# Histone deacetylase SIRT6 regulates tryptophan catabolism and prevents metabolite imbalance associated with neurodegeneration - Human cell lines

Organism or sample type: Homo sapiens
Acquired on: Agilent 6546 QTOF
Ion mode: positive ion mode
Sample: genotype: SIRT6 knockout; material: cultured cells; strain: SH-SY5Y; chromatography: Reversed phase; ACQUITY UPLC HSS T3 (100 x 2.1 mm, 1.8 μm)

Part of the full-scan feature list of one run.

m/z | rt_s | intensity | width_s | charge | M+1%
447.238 | 408 | 6.7e4 | 6 | - | -
733.514 | 408 | 5.9e4 | 8 | - | -
822.672 | 408 | 5.2e4 | 5 | - | -
733.656 | 408 | 4.3e4 | 6 | - | -
732.797 | 408 | 3.5e4 | 5 | - | -
855.765 | 408 | 3.5e4 | 5 | - | -
641.575 | 408 | 3.4e4 | 5 | - | -
854.763 | 408 | 3.4e4 | 5 | - | -
962.942 | 408 | 2.9e4 | 5 | - | -
387.223 | 408 | 1.7e4 | 11 | - | -
902.112 | 409 | 1.3e5 | 5 | - | -
912.587 | 409 | 1.2e5 | 8 | 2 | 58
831.418 | 409 | 1.2e5 | 5 | - | -
295.093 | 409 | 1.1e5 | 6 | - | -
997.500 | 409 | 1.0e5 | 6 | - | -
552.506 | 409 | 9.8e4 | 6 | - | -
912.921 | 409 | 9.7e4 | 8 | - | -
552.395 | 409 | 9.6e4 | 6 | - | -
912.420 | 409 | 9.5e4 | 6 | 3 | 138
552.284 | 409 | 7.7e4 | 6 | 3 | 88
357.213 | 409 | 7.1e4 | 8 | - | -
713.215 | 409 | 6.4e4 | 6 | - | -
921.405 | 409 | 6.0e4 | 6 | 3 | 87
789.920 | 409 | 5.6e4 | 6 | - | -
319.136 | 409 | 5.5e4 | 5 | - | -
713.359 | 409 | 5.3e4 | 6 | - | -
713.073 | 409 | 5.3e4 | 6 | - | -
782.504 | 409 | 5.1e4 | 6 | - | -
316.186 | 409 | 5.0e4 | 8 | - | -
837.074 | 409 | 5.0e4 | 6 | 3 | 82
782.361 | 409 | 5.0e4 | 6 | - | -
834.413 | 409 | 4.9e4 | 6 | 3 | 78
790.207 | 409 | 4.8e4 | 6 | - | -
717.780 | 409 | 4.7e4 | 6 | - | -
994.371 | 409 | 4.7e4 | 5 | - | -
717.636 | 409 | 4.5e4 | 5 | - | -
552.729 | 409 | 4.5e4 | 5 | - | -
921.239 | 409 | 4.5e4 | 6 | 3 | 145
836.909 | 409 | 4.2e4 | 6 | 3 | 132
913.255 | 409 | 4.2e4 | 8 | - | -
